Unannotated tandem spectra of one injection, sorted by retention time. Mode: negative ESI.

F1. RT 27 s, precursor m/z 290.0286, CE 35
| m/e | int |
| :--- | :--- |
| 50.047 | 7 |
| 88.029 | 7 |
| 166.053 | 100 |
| 202.972 | 7 |

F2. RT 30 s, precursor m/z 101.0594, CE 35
| m/e | int |
| :--- | :--- |
| 57.033 | 61 |
| 59.012 | 72 |
| 59.024 | 16 |
| 59.049 | 9 |
| 60.008 | 100 |

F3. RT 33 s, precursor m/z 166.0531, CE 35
| m/e | int |
| :--- | :--- |
| 68.994 | 3 |
| 79.956 | 33 |
| 80.964 | 3 |
| 166.053 | 100 |

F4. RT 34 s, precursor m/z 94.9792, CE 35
| m/e | int |
| :--- | :--- |
| 76.969 | 100 |
| 94.979 | 77 |

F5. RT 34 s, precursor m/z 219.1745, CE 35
| m/e | int |
| :--- | :--- |
| 219.081 | 1 |
| 219.117 | 1 |
| 219.140 | 1 |
| 219.175 | 100 |
| 219.219 | 1 |
| 219.256 | 1 |

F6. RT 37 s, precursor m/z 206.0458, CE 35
| m/e | int |
| :--- | :--- |
| 79.956 | 6 |
| 166.053 | 100 |

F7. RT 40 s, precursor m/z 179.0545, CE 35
| m/e | int |
| :--- | :--- |
| 87.008 | 88 |
| 161.045 | 94 |
| 179.055 | 100 |

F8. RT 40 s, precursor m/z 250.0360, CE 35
| m/e | int |
| :--- | :--- |
| 166.053 | 100 |

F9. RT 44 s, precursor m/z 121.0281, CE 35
| m/e | int |
| :--- | :--- |
| 50.798 | 7 |
| 60.252 | 7 |
| 61.122 | 7 |
| 64.428 | 9 |
| 73.499 | 8 |
| 79.956 | 9 |
| 81.179 | 7 |
| 93.033 | 20 |
| 98.823 | 10 |
| 121.028 | 100 |

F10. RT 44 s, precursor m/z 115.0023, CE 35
| m/e | int |
| :--- | :--- |
| 53.975 | 5 |
| 68.994 | 14 |
| 71.012 | 100 |
| 71.049 | 9 |

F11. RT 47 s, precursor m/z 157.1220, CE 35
| m/e | int |
| :--- | :--- |
| 63.984 | 2 |
| 64.990 | 3 |
| 74.992 | 4 |
| 86.018 | 3 |
| 90.970 | 24 |
| 113.059 | 15 |
| 157.122 | 100 |

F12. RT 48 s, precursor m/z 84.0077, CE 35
| m/e | int |
| :--- | :--- |
| 58.613 | 100 |

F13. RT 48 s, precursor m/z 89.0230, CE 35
| m/e | int |
| :--- | :--- |
| 53.974 | 4 |
| 54.055 | 4 |
| 73.010 | 6 |
| 75.035 | 4 |
| 89.023 | 100 |

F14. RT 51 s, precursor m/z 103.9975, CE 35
| m/e | int |
| :--- | :--- |
| 60.008 | 100 |
| 103.997 | 4 |

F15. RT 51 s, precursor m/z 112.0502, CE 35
| m/e | int |
| :--- | :--- |
| 68.994 | 48 |
| 91.241 | 6 |
| 95.317 | 6 |
| 104.650 | 5 |
| 112.050 | 100 |

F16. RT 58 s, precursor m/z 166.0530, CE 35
| m/e | int |
| :--- | :--- |
| 68.994 | 4 |
| 79.956 | 32 |
| 80.964 | 2 |
| 122.966 | 1 |
| 166.053 | 100 |

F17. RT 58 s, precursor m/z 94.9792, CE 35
| m/e | int |
| :--- | :--- |
| 76.969 | 100 |
| 94.979 | 78 |

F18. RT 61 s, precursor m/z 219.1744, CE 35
| m/e | int |
| :--- | :--- |
| 219.083 | 1 |
| 219.118 | 1 |
| 219.140 | 1 |
| 219.175 | 100 |
| 219.219 | 1 |
| 219.254 | 1 |

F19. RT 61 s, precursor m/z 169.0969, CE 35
| m/e | int |
| :--- | :--- |
| 53.041 | 2 |
| 59.937 | 2 |
| 71.012 | 5 |
| 169.097 | 100 |

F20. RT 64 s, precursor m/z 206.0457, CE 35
| m/e | int |
| :--- | :--- |
| 79.956 | 6 |
| 166.053 | 100 |

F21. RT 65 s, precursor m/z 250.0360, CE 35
| m/e | int |
| :--- | :--- |
| 166.053 | 100 |

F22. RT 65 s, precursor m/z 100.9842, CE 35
| m/e | int |
| :--- | :--- |
| 56.994 | 100 |
| 60.992 | 51 |
| 61.987 | 4 |
| 99.041 | 4 |

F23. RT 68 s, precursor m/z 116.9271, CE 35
| m/e | int |
| :--- | :--- |
| 60.992 | 82 |
| 72.968 | 28 |
| 73.028 | 50 |
| 96.863 | 5 |
| 99.925 | 22 |
| 116.927 | 100 |

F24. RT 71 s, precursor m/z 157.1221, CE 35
| m/e | int |
| :--- | :--- |
| 88.874 | 3 |
| 90.970 | 27 |
| 113.060 | 14 |
| 134.971 | 3 |
| 157.122 | 100 |

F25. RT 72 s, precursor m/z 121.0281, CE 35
| m/e | int |
| :--- | :--- |
| 71.887 | 8 |
| 76.998 | 10 |
| 79.956 | 11 |
| 90.057 | 8 |
| 93.033 | 32 |
| 94.992 | 13 |
| 118.847 | 9 |
| 121.028 | 100 |

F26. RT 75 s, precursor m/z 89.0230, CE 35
| m/e | int |
| :--- | :--- |
| 73.753 | 4 |
| 80.780 | 4 |
| 85.508 | 5 |
| 89.023 | 100 |

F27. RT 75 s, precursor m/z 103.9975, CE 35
| m/e | int |
| :--- | :--- |
| 60.008 | 100 |

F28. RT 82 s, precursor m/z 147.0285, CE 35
| m/e | int |
| :--- | :--- |
| 72.878 | 42 |
| 112.140 | 45 |
| 147.027 | 100 |

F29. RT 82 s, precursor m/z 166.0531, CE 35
| m/e | int |
| :--- | :--- |
| 68.994 | 5 |
| 79.956 | 35 |
| 80.964 | 3 |
| 166.053 | 100 |

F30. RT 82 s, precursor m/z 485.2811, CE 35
| m/e | int |
| :--- | :--- |
| 53.919 | 1 |
| 53.921 | 5 |
| 469.249 | 1 |
| 485.281 | 100 |

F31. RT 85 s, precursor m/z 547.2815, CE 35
| m/e | int |
| :--- | :--- |
| 53.921 | 5 |
| 485.281 | 100 |

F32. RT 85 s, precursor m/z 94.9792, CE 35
| m/e | int |
| :--- | :--- |
| 76.969 | 100 |
| 94.979 | 78 |

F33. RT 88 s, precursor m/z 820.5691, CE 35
| m/e | int |
| :--- | :--- |
| 78.958 | 23 |
| 125.000 | 48 |
| 152.995 | 10 |
| 163.015 | 8 |
| 179.010 | 8 |
| 253.216 | 6 |
| 255.232 | 91 |
| 281.248 | 100 |
| 282.252 | 4 |

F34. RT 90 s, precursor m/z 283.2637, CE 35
| m/e | int |
| :--- | :--- |
| 283.145 | 1 |
| 283.263 | 100 |
| 283.318 | 1 |
| 283.327 | 1 |

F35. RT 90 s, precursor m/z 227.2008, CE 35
| m/e | int |
| :--- | :--- |
| 227.112 | 1 |
| 227.163 | 1 |
| 227.201 | 100 |
| 227.249 | 1 |
| 227.277 | 1 |

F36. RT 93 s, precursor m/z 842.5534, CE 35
| m/e | int |
| :--- | :--- |
| 78.958 | 15 |
| 124.999 | 19 |
| 152.995 | 12 |
| 179.010 | 4 |
| 253.217 | 5 |
| 255.232 | 100 |
| 259.242 | 4 |
| 279.233 | 7 |
| 303.232 | 36 |

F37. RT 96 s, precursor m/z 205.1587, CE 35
| m/e | int |
| :--- | :--- |
| 205.089 | 1 |
| 205.127 | 1 |
| 205.159 | 100 |
| 205.199 | 1 |
| 205.240 | 1 |

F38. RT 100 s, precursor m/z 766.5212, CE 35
| m/e | int |
| :--- | :--- |
| 78.958 | 29 |
| 124.999 | 61 |
| 152.994 | 10 |
| 163.015 | 9 |
| 179.010 | 11 |
| 227.201 | 100 |
| 228.204 | 5 |
| 253.216 | 7 |
| 254.220 | 4 |
| 255.232 | 99 |
| 283.263 | 11 |
| 303.232 | 10 |

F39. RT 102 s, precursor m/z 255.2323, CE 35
| m/e | int |
| :--- | :--- |
| 255.108 | 1 |
| 255.136 | 1 |
| 255.232 | 100 |
| 255.277 | 1 |

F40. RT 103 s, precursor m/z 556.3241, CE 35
| m/e | int |
| :--- | :--- |
| 78.958 | 37 |
| 96.968 | 6 |
| 111.955 | 5 |
| 124.999 | 24 |
| 152.994 | 69 |
| 163.015 | 5 |
| 179.010 | 4 |
| 180.018 | 9 |
| 255.232 | 100 |
| 409.235 | 7 |

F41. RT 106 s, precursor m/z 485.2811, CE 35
| m/e | int |
| :--- | :--- |
| 53.919 | 1 |
| 53.921 | 5 |
| 469.250 | 1 |
| 485.281 | 100 |

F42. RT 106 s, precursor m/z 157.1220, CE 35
| m/e | int |
| :--- | :--- |
| 113.060 | 1 |
| 157.122 | 100 |

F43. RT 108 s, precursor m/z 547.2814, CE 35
| m/e | int |
| :--- | :--- |
| 53.921 | 5 |
| 485.281 | 100 |

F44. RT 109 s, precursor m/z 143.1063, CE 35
| m/e | int |
| :--- | :--- |
| 143.064 | 1 |
| 143.085 | 1 |
| 143.106 | 100 |
| 143.155 | 1 |

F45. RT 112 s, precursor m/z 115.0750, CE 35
| m/e | int |
| :--- | :--- |
| 68.994 | 19 |
| 71.012 | 100 |
| 71.049 | 9 |
| 115.075 | 28 |

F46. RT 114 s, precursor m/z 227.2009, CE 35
| m/e | int |
| :--- | :--- |
| 209.165 | 7 |
| 227.201 | 100 |

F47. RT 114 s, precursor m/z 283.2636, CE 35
| m/e | int |
| :--- | :--- |
| 91.243 | 1 |
| 283.263 | 100 |

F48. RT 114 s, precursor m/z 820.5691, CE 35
| m/e | int |
| :--- | :--- |
| 78.958 | 22 |
| 125.000 | 47 |
| 152.995 | 10 |
| 163.015 | 7 |
| 179.010 | 8 |
| 253.217 | 4 |
| 255.232 | 89 |
| 281.248 | 100 |

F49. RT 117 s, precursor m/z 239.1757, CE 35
| m/e | int |
| :--- | :--- |
| 58.028 | 76 |
| 70.028 | 10 |
| 85.065 | 7 |
| 91.021 | 12 |
| 121.028 | 12 |
| 126.091 | 61 |
| 151.111 | 6 |
| 168.138 | 5 |
| 180.138 | 17 |
| 195.138 | 7 |
| 196.170 | 5 |
| 221.166 | 30 |
| 221.819 | 5 |
| 222.149 | 7 |
| 223.027 | 100 |
| 224.028 | 12 |
| 239.176 | 9 |

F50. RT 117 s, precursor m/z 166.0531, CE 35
| m/e | int |
| :--- | :--- |
| 68.994 | 6 |
| 79.956 | 36 |
| 80.964 | 3 |
| 166.053 | 100 |

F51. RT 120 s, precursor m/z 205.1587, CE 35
| m/e | int |
| :--- | :--- |
| 58.028 | 1 |
| 70.028 | 1 |
| 72.992 | 1 |
| 74.022 | 1 |
| 75.007 | 4 |
| 115.094 | 1 |
| 130.086 | 5 |
| 143.117 | 1 |
| 147.044 | 2 |
| 161.127 | 5 |
| 164.070 | 7 |
| 166.053 | 1 |
| 205.159 | 100 |

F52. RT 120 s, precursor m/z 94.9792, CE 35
| m/e | int |
| :--- | :--- |
| 76.969 | 100 |
| 94.979 | 76 |

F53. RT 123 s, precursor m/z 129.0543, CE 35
| m/e | int |
| :--- | :--- |
| 58.992 | 85 |
| 68.994 | 96 |
| 129.054 | 100 |

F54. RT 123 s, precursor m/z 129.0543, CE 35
| m/e | int |
| :--- | :--- |
| 85.064 | 100 |
| 87.044 | 5 |

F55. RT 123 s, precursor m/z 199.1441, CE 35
| m/e | int |
| :--- | :--- |
| 128.995 | 5 |
| 181.133 | 100 |
| 182.137 | 5 |

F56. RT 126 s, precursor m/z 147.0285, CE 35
| m/e | int |
| :--- | :--- |
| 61.987 | 27 |
| 68.074 | 24 |
| 85.028 | 54 |
| 87.007 | 100 |
| 99.007 | 28 |
| 147.028 | 85 |

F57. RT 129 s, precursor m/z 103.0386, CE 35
| m/e | int |
| :--- | :--- |
| 57.033 | 100 |
| 59.012 | 5 |
| 59.049 | 23 |
| 60.008 | 11 |

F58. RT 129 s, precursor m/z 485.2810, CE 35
| m/e | int |
| :--- | :--- |
| 53.919 | 1 |
| 53.921 | 5 |
| 485.281 | 100 |

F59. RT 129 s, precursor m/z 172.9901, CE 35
| m/e | int |
| :--- | :--- |
| 79.956 | 14 |
| 93.033 | 100 |
| 172.990 | 62 |

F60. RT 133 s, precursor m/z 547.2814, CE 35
| m/e | int |
| :--- | :--- |
| 53.921 | 5 |
| 485.281 | 100 |

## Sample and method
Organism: Mus musculus
MS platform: Thermo Q Exactive Orbitrap
This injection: time: embryonic day 15; material: fetal brain; treatment: 13C-glucose infusion of dam for 3 hours; genotype: wild type dam; health: normal pregnancy (euglycemic); chromatography: HILIC; SeQuant ZIC-HILIC (150 x 2.1mm,5um)
Project: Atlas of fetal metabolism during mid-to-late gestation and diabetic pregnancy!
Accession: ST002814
